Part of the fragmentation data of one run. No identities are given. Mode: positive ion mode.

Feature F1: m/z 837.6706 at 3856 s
m/z & Intensity \\
146.9797 & 166 \\
184.0706 & 414 \\
615.6175 & 24 \\
633.6343 & 21 \\
654.6049 & 131 \\
655.6102 & 999 \\
778.5947 & 32 \\
779.6012 & 445 \\

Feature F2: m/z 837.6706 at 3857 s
m/z & Intensity \\
655.7578 & 44 \\
658.6823 & 143 \\
676.7303 & 90 \\
778.8235 & 105 \\
779.6884 & 999 \\

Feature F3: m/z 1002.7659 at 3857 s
m/z & Intensity \\
331.0304 & 33 \\
426.1110 & 60 \\
464.3141 & 33 \\
548.5927 & 27 \\
572.6287 & 55 \\
642.7421 & 41 \\
660.7560 & 180 \\
661.3923 & 30 \\
664.5405 & 35 \\
749.9330 & 44 \\
802.5813 & 28 \\
838.7183 & 48 \\
879.7737 & 41 \\
943.0145 & 78 \\
943.6337 & 65 \\
944.9457 & 33 \\
952.9365 & 35 \\
966.6049 & 37 \\
968.3794 & 44 \\
974.7188 & 28 \\
984.7668 & 999 \\
985.8575 & 212 \\

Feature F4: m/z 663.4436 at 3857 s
m/z & Intensity \\
93.0688 & 107 \\
95.0843 & 891 \\
96.0876 & 199 \\
97.0999 & 504 \\
98.1034 & 147 \\
107.0842 & 100 \\
109.0998 & 617 \\
110.1031 & 174 \\
111.1153 & 281 \\
121.0996 & 356 \\
122.1028 & 113 \\
123.1152 & 308 \\
135.1150 & 326 \\
136.1186 & 136 \\
137.1304 & 149 \\
149.1303 & 135 \\
265.2491 & 121 \\
266.2527 & 129 \\
439.1964 & 193 \\
495.2586 & 999 \\
551.3206 & 541 \\
607.3823 & 106 \\

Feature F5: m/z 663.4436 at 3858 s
m/z & Intensity \\
265.2505 & 93 \\
266.2832 & 71 \\
321.2604 & 25 \\
322.3119 & 33 \\
323.3526 & 21 \\
324.3527 & 21 \\
551.2961 & 145 \\
588.6783 & 31 \\
607.4180 & 999 \\
645.7316 & 25 \\

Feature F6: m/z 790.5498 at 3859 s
m/z & Intensity \\
184.0608 & 999 \\
184.8456 & 414 \\
186.0822 & 265 \\
393.3222 & 55 \\
409.8715 & 110 \\
478.5579 & 128 \\
505.2014 & 61 \\
605.7261 & 857 \\
644.8612 & 235 \\
666.5297 & 258 \\
772.1615 & 90 \\

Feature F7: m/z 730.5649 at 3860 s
m/z & Intensity \\
95.0844 & 50 \\
97.1000 & 35 \\
109.0997 & 40 \\
111.1154 & 21 \\
121.0995 & 44 \\
135.1149 & 39 \\
149.1302 & 24 \\
184.0706 & 251 \\
247.2386 & 21 \\
265.2489 & 35 \\
266.2802 & 28 \\
294.3116 & 88 \\
339.2846 & 999 \\
364.2563 & 38 \\
367.3156 & 258 \\
392.2870 & 158 \\

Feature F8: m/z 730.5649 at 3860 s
m/z & Intensity \\
184.0217 & 760 \\
391.2727 & 619 \\
431.4623 & 419 \\
463.5479 & 496 \\
607.5531 & 657 \\
633.5208 & 600 \\
641.7377 & 576 \\
646.5630 & 551 \\
711.9181 & 999 \\

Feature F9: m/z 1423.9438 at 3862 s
m/z & Intensity \\
574.6738 & 333 \\
599.5820 & 182 \\
689.9174 & 267 \\
823.7531 & 270 \\
834.7129 & 189 \\
837.6437 & 172 \\
845.5092 & 163 \\
847.5928 & 168 \\
848.6746 & 176 \\
849.6266 & 999 \\
850.5704 & 194 \\
857.6633 & 173 \\
863.3722 & 133 \\
876.6587 & 176 \\
877.6317 & 149 \\
901.6218 & 173 \\
992.1971 & 275 \\
1160.8031 & 168 \\
1294.0544 & 157 \\
1310.5813 & 162 \\
1363.1530 & 209 \\
1405.8667 & 263 \\

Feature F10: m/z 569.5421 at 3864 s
m/z & Intensity \\
129.0031 & 377 \\
214.2256 & 191 \\
239.0339 & 933 \\
317.9033 & 253 \\
321.8004 & 183 \\
342.3140 & 791 \\
429.2118 & 605 \\
477.5258 & 999 \\
484.1073 & 320 \\
553.5432 & 740 \\

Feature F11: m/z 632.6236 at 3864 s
m/z & Intensity \\
95.0844 & 22 \\
97.1000 & 14 \\
109.0998 & 16 \\
111.1154 & 8 \\
123.1153 & 9 \\
262.2492 & 18 \\
263.2527 & 26 \\
264.2545 & 6 \\
266.2806 & 105 \\
267.2839 & 7 \\
284.2909 & 89 \\
285.2941 & 9 \\
331.3315 & 6 \\
349.3420 & 10 \\
366.3684 & 23 \\
614.6148 & 63 \\
615.6196 & 15 \\
632.6246 & 999 \\

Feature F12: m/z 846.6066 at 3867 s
m/z & Intensity \\
184.0196 & 329 \\
234.0114 & 121 \\
367.1235 & 171 \\
506.4504 & 91 \\
521.8249 & 205 \\
548.4279 & 115 \\
576.4746 & 99 \\
590.9162 & 83 \\
592.3833 & 184 \\
595.4701 & 195 \\
632.5594 & 97 \\
660.6874 & 102 \\
723.6305 & 126 \\
786.6836 & 111 \\
787.7756 & 999 \\
808.2118 & 287 \\
816.7108 & 142 \\
821.5247 & 198 \\
824.5182 & 205 \\
828.6973 & 674 \\
829.6840 & 110 \\
838.1077 & 640 \\

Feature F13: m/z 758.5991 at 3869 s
m/z & Intensity \\
184.0252 & 423 \\
392.3293 & 772 \\
522.7673 & 999 \\
590.6268 & 439 \\
613.6090 & 242 \\
634.8133 & 743 \\
635.5750 & 427 \\
699.4944 & 882 \\
740.0067 & 339 \\
742.1654 & 126 \\
748.4559 & 807 \\

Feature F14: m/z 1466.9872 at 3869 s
m/z & Intensity \\
311.2839 & 223 \\
664.6831 & 340 \\
692.8699 & 264 \\
718.7891 & 292 \\
720.7715 & 999 \\
746.6442 & 855 \\
747.9413 & 922 \\
748.9675 & 562 \\
762.7556 & 214 \\
774.7302 & 609 \\
849.5287 & 235 \\
853.5948 & 257 \\
863.5125 & 209 \\
877.7294 & 198 \\
904.8253 & 272 \\
930.3550 & 373 \\
1186.9574 & 215 \\
1263.6030 & 321 \\
1407.4908 & 540 \\
1428.3113 & 211 \\
1449.0555 & 276 \\
1457.2999 & 222 \\

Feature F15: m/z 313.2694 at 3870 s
m/z & Intensity \\
91.0529 & 9 \\
95.0843 & 211 \\
97.0999 & 68 \\
103.0741 & 33 \\
109.0997 & 140 \\
111.0426 & 14 \\
111.1154 & 16 \\
117.0896 & 13 \\
123.1150 & 66 \\
125.1308 & 8 \\
137.1305 & 31 \\
145.1208 & 7 \\
149.1290 & 6 \\
151.1468 & 7 \\
153.1258 & 8 \\
165.1616 & 6 \\
173.1505 & 7 \\
201.1814 & 8 \\
221.2230 & 11 \\
239.2337 & 47 \\
257.2438 & 155 \\
313.2693 & 999 \\

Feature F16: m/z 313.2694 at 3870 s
m/z & Intensity \\
81.0731 & 55 \\
83.0891 & 66 \\
97.1229 & 66 \\
111.0643 & 21 \\
117.0615 & 87 \\
127.0820 & 33 \\
137.1552 & 136 \\
138.1409 & 29 \\
151.1676 & 57 \\
167.2112 & 31 \\
219.1772 & 36 \\
239.2594 & 755 \\
257.3115 & 999 \\
267.2861 & 38 \\
293.3091 & 23 \\
295.2642 & 33 \\

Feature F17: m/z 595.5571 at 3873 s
m/z & Intensity \\
93.0686 & 44 \\
95.0843 & 396 \\
97.0999 & 463 \\
104.1057 & 110 \\
108.0433 & 94 \\
109.0997 & 200 \\
111.1151 & 259 \\
112.9100 & 42 \\
123.1152 & 112 \\
125.1310 & 55 \\
184.0714 & 50 \\
257.2433 & 44 \\
300.9045 & 63 \\
310.3047 & 174 \\
311.3095 & 218 \\
312.3140 & 60 \\
313.2680 & 94 \\
314.8825 & 266 \\
315.8982 & 62 \\
316.8985 & 999 \\
358.9459 & 53 \\
400.9909 & 620 \\

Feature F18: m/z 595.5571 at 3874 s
m/z & Intensity \\
290.8801 & 601 \\
309.7796 & 297 \\
369.2376 & 801 \\
401.1190 & 287 \\
426.2425 & 672 \\
469.3145 & 482 \\
526.3834 & 667 \\
560.4359 & 417 \\
577.1578 & 329 \\
579.2675 & 999 \\
581.9636 & 579 \\

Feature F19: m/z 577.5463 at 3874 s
m/z & Intensity \\
93.0687 & 58 \\
95.0843 & 523 \\
97.0999 & 999 \\
99.1155 & 43 \\
107.0840 & 53 \\
109.0997 & 380 \\
111.1153 & 509 \\
121.0995 & 193 \\
123.1151 & 203 \\
125.1307 & 119 \\
135.1150 & 185 \\
137.1306 & 115 \\
149.1301 & 93 \\
151.1461 & 59 \\
153.1255 & 28 \\
163.1456 & 51 \\
165.1612 & 42 \\
239.2335 & 77 \\
247.2390 & 38 \\
265.2484 & 108 \\
279.2649 & 46 \\
297.2741 & 33 \\

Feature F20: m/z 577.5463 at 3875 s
m/z & Intensity \\
131.0082 & 67 \\
154.1763 & 224 \\
163.2051 & 116 \\
208.7547 & 113 \\
214.9765 & 50 \\
219.1687 & 173 \\
239.1425 & 170 \\
248.1692 & 222 \\
265.0927 & 456 \\
283.8298 & 66 \\
296.0625 & 116 \\
337.2800 & 63 \\
443.4433 & 111 \\
454.4460 & 520 \\
465.3784 & 258 \\
468.2494 & 53 \\
532.9745 & 270 \\
556.0757 & 95 \\
559.5219 & 201 \\
560.4132 & 999 \\

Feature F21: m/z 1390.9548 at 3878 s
m/z & Intensity \\
440.0973 & 142 \\
547.6116 & 125 \\
640.3456 & 156 \\
704.5408 & 171 \\
712.6346 & 150 \\
728.6646 & 121 \\
801.6156 & 126 \\
823.2603 & 123 \\
837.7041 & 175 \\
850.6252 & 274 \\
860.6917 & 246 \\
892.0469 & 231 \\
1002.7152 & 220 \\
1024.7402 & 260 \\
1147.2749 & 232 \\
1309.1648 & 150 \\
1329.3370 & 127 \\
1332.8490 & 175 \\
1346.3984 & 228 \\
1372.6519 & 999 \\
1373.3059 & 122 \\
1374.1682 & 304 \\

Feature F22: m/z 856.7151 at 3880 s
m/z & Intensity \\
184.0290 & 999 \\
186.0645 & 29 \\
478.3892 & 44 \\
482.5224 & 34 \\
516.5099 & 38 \\
531.5291 & 37 \\
573.7081 & 40 \\
574.5079 & 43 \\
575.6603 & 27 \\
659.9679 & 38 \\
713.6870 & 28 \\
714.9854 & 102 \\
715.7091 & 385 \\
772.0438 & 34 \\
797.7485 & 112 \\
813.7374 & 290 \\
814.7676 & 109 \\
824.8397 & 32 \\
826.7228 & 29 \\
838.6863 & 558 \\
839.6615 & 97 \\
848.1321 & 28 \\

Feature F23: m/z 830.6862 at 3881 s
m/z & Intensity \\
183.9568 & 999 \\
184.9568 & 209 \\
185.9601 & 81 \\
645.6526 & 28 \\
687.7532 & 21 \\
688.6373 & 46 \\
689.6757 & 415 \\
771.6323 & 34 \\
787.5608 & 35 \\
812.6821 & 75 \\

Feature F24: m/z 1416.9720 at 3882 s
m/z & Intensity \\
430.2792 & 595 \\
591.7317 & 551 \\
595.4158 & 743 \\
601.7693 & 926 \\
720.8752 & 617 \\
827.7003 & 999 \\
828.3284 & 696 \\
853.5635 & 874 \\
857.7498 & 708 \\
894.8226 & 846 \\
918.7811 & 527 \\
952.6350 & 641 \\
1049.8268 & 690 \\
1097.4579 & 679 \\
1134.7150 & 940 \\
1201.0270 & 507 \\
1278.8060 & 505 \\
1317.3109 & 546 \\
1327.3057 & 646 \\
1360.5103 & 881 \\
1362.2358 & 740 \\
1398.7457 & 828 \\

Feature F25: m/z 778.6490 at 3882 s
m/z & Intensity \\
124.9981 & 32 \\
146.9796 & 96 \\
184.0705 & 999 \\
185.0741 & 236 \\
186.0748 & 106 \\
614.6145 & 20 \\
654.6060 & 369 \\

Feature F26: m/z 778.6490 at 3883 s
m/z & Intensity \\
184.0312 & 156 \\
185.0481 & 48 \\
186.0528 & 23 \\
654.7068 & 999 \\
778.6492 & 137 \\

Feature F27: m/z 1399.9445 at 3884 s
m/z & Intensity \\
568.0779 & 277 \\
709.4838 & 263 \\
755.3786 & 342 \\
797.6387 & 398 \\
817.7111 & 276 \\
822.0792 & 653 \\
823.4000 & 214 \\
824.4789 & 541 \\
848.5376 & 246 \\
851.5935 & 457 \\
852.7732 & 379 \\
853.4032 & 339 \\
880.5901 & 250 \\
937.7653 & 236 \\
1018.7347 & 258 \\
1027.4261 & 289 \\
1226.4067 & 452 \\
1341.4481 & 404 \\
1343.0864 & 236 \\
1381.9696 & 999 \\
1382.5789 & 509 \\
1385.8354 & 209 \\

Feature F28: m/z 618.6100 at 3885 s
m/z & Intensity \\
250.2494 & 28 \\
252.2651 & 197 \\
264.2648 & 999 \\
278.2804 & 37 \\
282.2751 & 211 \\
354.3680 & 23 \\

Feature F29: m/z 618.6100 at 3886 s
m/z & Intensity \\
252.2429 & 53 \\
264.2200 & 688 \\
278.3183 & 26 \\
282.2409 & 70 \\
354.3363 & 53 \\
588.6208 & 144 \\
600.6321 & 999 \\

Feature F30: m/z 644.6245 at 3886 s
m/z & Intensity \\
250.2489 & 21 \\
252.2649 & 116 \\
264.2646 & 999 \\
266.2800 & 51 \\
278.2801 & 404 \\
282.2748 & 200 \\
296.2904 & 81 \\
626.6155 & 30 \\
644.6290 & 24 \\

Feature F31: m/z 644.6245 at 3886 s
m/z & Intensity \\
264.2034 & 430 \\
278.2519 & 158 \\
282.2537 & 36 \\
380.4128 & 30 \\
614.6119 & 140 \\
626.6372 & 999 \\
627.5228 & 24 \\
644.6201 & 77 \\

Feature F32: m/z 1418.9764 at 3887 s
m/z & Intensity \\
802.6331 & 341 \\
817.3906 & 714 \\
826.5446 & 648 \\
843.5935 & 999 \\
844.5194 & 289 \\
871.3571 & 619 \\
872.6006 & 271 \\
897.5184 & 389 \\
1032.9417 & 351 \\
1052.7155 & 366 \\
1086.9546 & 273 \\
1172.1687 & 308 \\
1197.9661 & 445 \\
1241.2543 & 318 \\
1257.0164 & 288 \\
1341.1343 & 272 \\
1358.7196 & 652 \\
1375.1366 & 390 \\
1383.4340 & 346 \\
1400.5975 & 679 \\
1401.4409 & 447 \\
1402.1986 & 363 \\

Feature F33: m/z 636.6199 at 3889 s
m/z & Intensity \\
267.2493 & 23 \\
283.3192 & 31 \\
309.3012 & 45 \\
578.3680 & 69 \\
581.2991 & 113 \\
600.6381 & 24 \\
606.4297 & 21 \\
618.6191 & 999 \\
619.5007 & 165 \\
628.2452 & 35 \\

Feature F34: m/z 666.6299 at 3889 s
m/z & Intensity \\
311.2356 & 999 \\
312.2260 & 21 \\
356.3467 & 36 \\
648.6892 & 106 \\

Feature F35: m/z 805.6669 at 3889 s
m/z & Intensity \\
124.9981 & 35 \\
184.0706 & 999 \\
185.0741 & 323 \\
186.0748 & 221 \\
187.0786 & 23 \\

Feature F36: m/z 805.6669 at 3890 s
m/z & Intensity \\
183.9967 & 999 \\
185.0633 & 383 \\
186.0690 & 210 \\
187.0623 & 42 \\
492.4042 & 23 \\
534.5042 & 28 \\
535.4834 & 25 \\
620.7266 & 20 \\
664.6208 & 101 \\
681.7443 & 108 \\
746.6226 & 39 \\
762.6914 & 34 \\
787.7039 & 57 \\
805.6708 & 431 \\

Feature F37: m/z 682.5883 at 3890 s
m/z & Intensity \\
95.0843 & 252 \\
97.0999 & 115 \\
109.0997 & 312 \\
111.1154 & 56 \\
121.0994 & 115 \\
123.1152 & 120 \\
127.1099 & 349 \\
135.1148 & 101 \\
137.1303 & 63 \\
183.1714 & 110 \\
211.2024 & 86 \\
219.2073 & 56 \\
237.2179 & 99 \\
265.2487 & 111 \\
383.3100 & 698 \\
409.3255 & 132 \\
411.3409 & 751 \\
437.3557 & 598 \\
439.3713 & 137 \\
465.3866 & 612 \\
493.4179 & 135 \\
521.4480 & 999 \\

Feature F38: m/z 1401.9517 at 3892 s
m/z & Intensity \\
538.4210 & 140 \\
576.7568 & 137 \\
657.7608 & 144 \\
672.4790 & 134 \\
684.4538 & 151 \\
709.8358 & 221 \\
782.4327 & 123 \\
794.5233 & 196 \\
796.6942 & 131 \\
826.8207 & 199 \\
930.7733 & 219 \\
1130.1427 & 172 \\
1132.1489 & 162 \\
1218.2916 & 192 \\
1251.7311 & 199 \\
1300.2284 & 138 \\
1336.6547 & 283 \\
1341.4705 & 354 \\
1349.9731 & 178 \\
1370.3628 & 437 \\
1384.1686 & 999 \\
1392.8646 & 414 \\

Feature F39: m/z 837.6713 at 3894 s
m/z & Intensity \\
146.9797 & 133 \\
632.6257 & 25 \\
654.6063 & 999 \\
778.5977 & 412 \\
837.6716 & 31 \\

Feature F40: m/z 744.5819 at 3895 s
m/z & Intensity \\
184.0810 & 490 \\
190.0611 & 78 \\
415.7021 & 73 \\
444.8788 & 63 \\
487.2510 & 173 \\
488.4155 & 238 \\
569.7133 & 118 \\
648.6937 & 95 \\
684.6627 & 999 \\
685.7261 & 155 \\
698.6868 & 99 \\
702.5226 & 89 \\
713.7400 & 237 \\
716.3912 & 163 \\
721.1097 & 117 \\
725.7651 & 739 \\
726.8590 & 115 \\
727.7719 & 81 \\
738.5514 & 38 \\
740.7009 & 40 \\

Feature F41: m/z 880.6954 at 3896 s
m/z & Intensity \\
184.0101 & 999 \\
185.0049 & 234 \\
186.1670 & 83 \\
262.0439 & 23 \\
311.3777 & 24 \\
522.7778 & 35 \\
592.6483 & 24 \\
594.4807 & 51 \\
697.6528 & 82 \\
698.6031 & 32 \\
737.6344 & 33 \\
739.7422 & 181 \\
798.7944 & 33 \\
820.4535 & 21 \\
821.7487 & 405 \\
822.8105 & 30 \\
837.6459 & 53 \\
841.8976 & 28 \\
862.8132 & 78 \\
872.0645 & 25 \\

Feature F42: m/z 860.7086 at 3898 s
m/z & Intensity \\
184.1304 & 237 \\
317.2620 & 107 \\
464.4401 & 148 \\
474.4211 & 161 \\
482.3645 & 91 \\
544.5515 & 139 \\
576.5180 & 88 \\
578.2729 & 279 \\
592.7104 & 122 \\
603.6699 & 229 \\
657.7538 & 151 \\
676.2434 & 416 \\
677.6292 & 220 \\
714.8461 & 93 \\
745.4814 & 183 \\
800.7100 & 312 \\
801.7350 & 477 \\
817.6460 & 244 \\
821.6886 & 137 \\
830.8204 & 446 \\
842.6901 & 999 \\
851.0730 & 353 \\

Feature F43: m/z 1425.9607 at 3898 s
m/z & Intensity \\
548.5641 & 323 \\
549.5020 & 235 \\
573.5365 & 281 \\
575.5747 & 477 \\
576.7612 & 182 \\
601.6544 & 154 \\
604.8032 & 203 \\
821.8586 & 163 \\
823.5604 & 667 \\
824.5736 & 248 \\
849.6062 & 379 \\
850.8887 & 999 \\
851.7028 & 239 \\
853.4923 & 255 \\
876.6599 & 205 \\
877.6837 & 322 \\
878.4791 & 336 \\
1350.9209 & 158 \\
1366.4910 & 169 \\
1382.6071 & 218 \\
1393.2017 & 250 \\
1408.2689 & 392 \\

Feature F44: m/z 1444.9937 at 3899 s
m/z & Intensity \\
824.9852 & 279 \\
825.6438 & 344 \\
826.6490 & 406 \\
842.8767 & 352 \\
844.4994 & 781 \\
846.5100 & 285 \\
851.4395 & 999 \\
852.6735 & 724 \\
854.5878 & 939 \\
869.5248 & 711 \\
870.3833 & 751 \\
871.5082 & 909 \\
879.7122 & 592 \\
880.5535 & 210 \\
897.6180 & 738 \\
898.5522 & 637 \\
899.5352 & 286 \\
1101.1613 & 263 \\
1400.2500 & 249 \\
1426.7936 & 667 \\
1428.0933 & 402 \\
1444.9777 & 378 \\

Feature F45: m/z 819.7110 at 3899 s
m/z & Intensity \\
124.9982 & 28 \\
184.0707 & 999 \\
185.0743 & 231 \\
186.0749 & 106 \\

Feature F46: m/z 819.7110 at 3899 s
m/z & Intensity \\
184.0137 & 999 \\
185.1034 & 274 \\
185.9946 & 90 \\
376.3873 & 24 \\
464.5677 & 28 \\
509.4892 & 32 \\
521.5067 & 40 \\
548.5123 & 41 \\
549.4999 & 38 \\
551.5543 & 26 \\
563.5041 & 43 \\
566.6253 & 38 \\
591.5633 & 47 \\
677.5927 & 33 \\
693.6147 & 51 \\
695.5540 & 29 \\
721.7065 & 79 \\
759.6316 & 39 \\
760.5258 & 145 \\
800.7964 & 27 \\
801.7083 & 327 \\
802.8148 & 27 \\

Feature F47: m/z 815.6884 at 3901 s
m/z & Intensity \\
184.0110 & 999 \\
184.9908 & 141 \\
798.7146 & 318 \\

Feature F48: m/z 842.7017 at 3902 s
m/z & Intensity \\
184.0663 & 999 \\
186.0273 & 61 \\
367.2726 & 55 \\
378.2693 & 29 \\
464.3525 & 188 \\
502.4000 & 94 \\
515.3580 & 49 \\
560.6228 & 38 \\
586.6381 & 57 \\
634.7263 & 204 \\
641.8704 & 61 \\
649.3160 & 100 \\
718.7598 & 159 \\
719.6411 & 77 \\
744.4144 & 78 \\
755.7773 & 59 \\
783.6528 & 753 \\
796.7581 & 32 \\
803.9828 & 38 \\
809.8943 & 74 \\
824.7732 & 136 \\
828.6820 & 58 \\

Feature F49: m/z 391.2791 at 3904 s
m/z & Intensity \\
124.0861 & 38 \\
133.0913 & 46 \\
135.1191 & 29 \\
148.0720 & 42 \\
163.1112 & 40 \\
167.1858 & 38 \\
175.0696 & 54 \\
201.0824 & 50 \\
208.0523 & 34 \\
213.2655 & 57 \\
229.2581 & 36 \\
257.2663 & 28 \\
277.3430 & 28 \\
291.1956 & 66 \\
294.2994 & 999 \\
295.1220 & 75 \\
312.3449 & 27 \\
315.2576 & 32 \\
317.3264 & 73 \\
332.0582 & 33 \\
373.2817 & 60 \\
375.2182 & 33 \\

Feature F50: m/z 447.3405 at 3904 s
m/z & Intensity \\
321.2893 & 720 \\
438.9817 & 999 \\
443.1873 & 489 \\

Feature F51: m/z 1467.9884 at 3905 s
m/z & Intensity \\
499.2935 & 314 \\
575.3574 & 397 \\
691.5959 & 265 \\
720.7149 & 999 \\
721.8227 & 518 \\
722.5859 & 272 \\
748.5843 & 474 \\
762.6728 & 370 \\
776.6200 & 471 \\
853.8103 & 814 \\
866.5005 & 567 \\
867.4385 & 606 \\
869.5519 & 878 \\
871.5322 & 297 \\
872.9541 & 334 \\
877.4932 & 845 \\
878.4144 & 328 \\
895.4758 & 430 \\
1147.6053 & 263 \\
1280.8801 & 336 \\
1422.6519 & 288 \\
1451.2089 & 784 \\

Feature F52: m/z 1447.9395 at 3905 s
m/z & Intensity \\
95.0843 & 63 \\
109.0996 & 41 \\
121.0994 & 28 \\
123.1153 & 24 \\
135.1150 & 30 \\
176.9896 & 29 \\
195.0003 & 20 \\
237.2180 & 32 \\
256.9549 & 111 \\
263.2333 & 34 \\
265.2483 & 26 \\
274.9651 & 999 \\
573.4794 & 284 \\
575.4946 & 154 \\
599.4940 & 138 \\
601.5102 & 275 \\

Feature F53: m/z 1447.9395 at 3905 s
m/z & Intensity \\
573.5353 & 299 \\
575.5541 & 175 \\
599.5892 & 192 \\
601.5604 & 333 \\
829.4863 & 42 \\
831.5487 & 21 \\
847.4818 & 874 \\
848.8344 & 51 \\
849.5209 & 484 \\
855.5715 & 24 \\
857.5693 & 43 \\
873.4883 & 555 \\
875.4836 & 999 \\
876.2307 & 30 \\

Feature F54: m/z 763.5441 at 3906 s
m/z & Intensity \\
184.0519 & 468 \\
185.1207 & 54 \\
249.1783 & 50 \\
322.3628 & 60 \\
333.2635 & 57 \\
335.3484 & 48 \\
382.0330 & 89 \\
396.4765 & 118 \\
425.4275 & 161 \\
477.4459 & 63 \\
552.5557 & 71 \\
579.7079 & 92 \\
605.7136 & 109 \\
617.8652 & 236 \\
618.5886 & 143 \\
639.6071 & 999 \\
640.6077 & 65 \\
665.6285 & 331 \\
703.6681 & 103 \\
719.7440 & 65 \\
744.6532 & 109 \\
746.0602 & 90 \\

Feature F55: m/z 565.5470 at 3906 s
m/z & Intensity \\
95.0843 & 493 \\
97.0999 & 336 \\
99.1155 & 176 \\
109.0997 & 395 \\
111.1153 & 163 \\
113.1311 & 122 \\
123.1151 & 196 \\
125.1304 & 56 \\
127.1460 & 75 \\
137.1303 & 104 \\
165.1608 & 57 \\
239.2332 & 344 \\
257.2439 & 161 \\
267.2644 & 52 \\
281.2911 & 133 \\
282.2750 & 519 \\
297.2745 & 252 \\
299.3013 & 262 \\
309.3228 & 143 \\
310.3057 & 588 \\
327.3321 & 222 \\
565.5496 & 999 \\

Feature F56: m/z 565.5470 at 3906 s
m/z & Intensity \\
171.1051 & 168 \\
235.1943 & 486 \\
254.2150 & 238 \\
255.1576 & 208 \\
265.0476 & 200 \\
281.1790 & 611 \\
282.2392 & 180 \\
312.9634 & 228 \\
377.0379 & 445 \\
473.3652 & 187 \\
491.5323 & 135 \\
494.5173 & 103 \\
515.4102 & 683 \\
523.1658 & 217 \\
542.0980 & 113 \\
544.0993 & 165 \\
547.3786 & 999 \\

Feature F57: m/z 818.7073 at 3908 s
m/z & Intensity \\
183.9947 & 999 \\
185.0462 & 130 \\
376.4650 & 23 \\
759.4623 & 36 \\
800.7195 & 136 \\

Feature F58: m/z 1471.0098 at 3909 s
m/z & Intensity \\
575.5707 & 105 \\
599.6534 & 151 \\
601.5576 & 235 \\
741.7587 & 99 \\
851.5298 & 624 \\
852.5250 & 523 \\
853.4908 & 405 \\
854.4015 & 155 \\
869.4591 & 780 \\
870.5200 & 623 \\
871.5316 & 443 \\
872.5719 & 389 \\
877.4900 & 356 \\
878.4927 & 297 \\
879.5026 & 666 \\
880.6233 & 242 \\
895.6382 & 606 \\
896.6167 & 625 \\
897.5479 & 999 \\
898.5137 & 462 \\
1189.8541 & 122 \\
1453.1381 & 222 \\

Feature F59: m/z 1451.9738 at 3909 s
m/z & Intensity \\
574.5101 & 144 \\
575.5508 & 134 \\
576.5581 & 282 \\
578.5950 & 106 \\
601.5901 & 170 \\
602.5793 & 216 \\
603.5647 & 159 \\
604.6121 & 320 \\
720.5853 & 112 \\
831.5898 & 103 \\
847.5983 & 167 \\
848.5453 & 338 \\
849.4777 & 792 \\
850.4297 & 999 \\
851.5529 & 866 \\
852.5820 & 478 \\
859.6033 & 178 \\
874.5956 & 254 \\
875.4941 & 441 \\
876.5232 & 907 \\
877.5935 & 975 \\
878.5872 & 423 \\

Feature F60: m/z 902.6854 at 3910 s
m/z & Intensity \\
183.9909 & 454 \\
308.0206 & 25 \\
475.5403 & 31 \\
490.5688 & 24 \\
493.4444 & 34 \\
520.4557 & 111 \\
590.8516 & 25 \\
592.5421 & 28 \\
593.7029 & 56 \\
602.5991 & 46 \\
718.7196 & 38 \\
719.8007 & 58 \\
778.6466 & 62 \\
800.8534 & 65 \\
828.6543 & 29 \\
841.8512 & 87 \\
842.7874 & 642 \\
843.7450 & 999 \\
844.6125 & 27 \\
859.7703 & 69 \\
860.6583 & 51 \\
884.7233 & 241 \\

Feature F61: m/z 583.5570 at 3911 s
m/z & Intensity \\
135.0220 & 129 \\
193.1931 & 105 \\
207.2059 & 42 \\
246.0347 & 52 \\
269.2444 & 70 \\
292.2946 & 111 \\
295.2445 & 75 \\
358.2890 & 82 \\
401.1220 & 101 \\
415.4289 & 74 \\
419.7388 & 80 \\
428.2400 & 67 \\
457.3228 & 81 \\
458.3653 & 147 \\
487.8446 & 145 \\
523.4687 & 281 \\
527.2087 & 160 \\
537.5939 & 31 \\
545.9319 & 95 \\
565.4424 & 99 \\
574.5582 & 122 \\
583.5499 & 999 \\

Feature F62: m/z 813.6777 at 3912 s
m/z & Intensity \\
183.9826 & 797 \\
313.2820 & 495 \\
421.3505 & 552 \\
433.7047 & 342 \\
453.3730 & 237 \\
457.4088 & 604 \\
473.7561 & 863 \\
482.5140 & 432 \\
489.2457 & 704 \\
517.5392 & 829 \\
529.5288 & 434 \\
531.9027 & 999 \\
533.4106 & 382 \\
573.6075 & 333 \\
575.3636 & 617 \\
577.5824 & 330 \\
631.7277 & 516 \\
651.9858 & 537 \\
701.5411 & 280 \\
754.5537 & 879 \\
778.1422 & 276 \\
795.6809 & 343 \\

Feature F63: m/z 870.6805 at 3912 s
m/z & Intensity \\
183.9575 & 999 \\
493.3798 & 89 \\
507.3867 & 84 \\
545.4056 & 115 \\
587.5022 & 87 \\
588.7004 & 151 \\
589.9508 & 90 \\
614.7040 & 174 \\
615.6196 & 94 \\
621.1229 & 113 \\
659.5753 & 90 \\
666.6442 & 103 \\
740.7382 & 102 \\
746.7568 & 139 \\
747.4875 & 120 \\
783.7126 & 84 \\
789.6396 & 136 \\
809.0549 & 241 \\
828.7175 & 161 \\
834.5748 & 89 \\
851.8588 & 92 \\
852.9838 & 240 \\

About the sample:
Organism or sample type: Homo sapiens
MS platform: LTQ Orbitrap Velos
Study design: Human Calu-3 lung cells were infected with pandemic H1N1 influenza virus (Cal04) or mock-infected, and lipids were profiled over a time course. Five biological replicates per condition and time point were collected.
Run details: method: lipidomics LC-MS/MS, positive mode, C18 column, LTQ Orbitrap Velos; time: 36 h; strain: Calu-3; treatment: pandemic H1N1 influenza virus (Cal04); material: cultured lung cells, lipid extract; extract: MPLEx chloroform/methanol, organic phase (lipids)
Data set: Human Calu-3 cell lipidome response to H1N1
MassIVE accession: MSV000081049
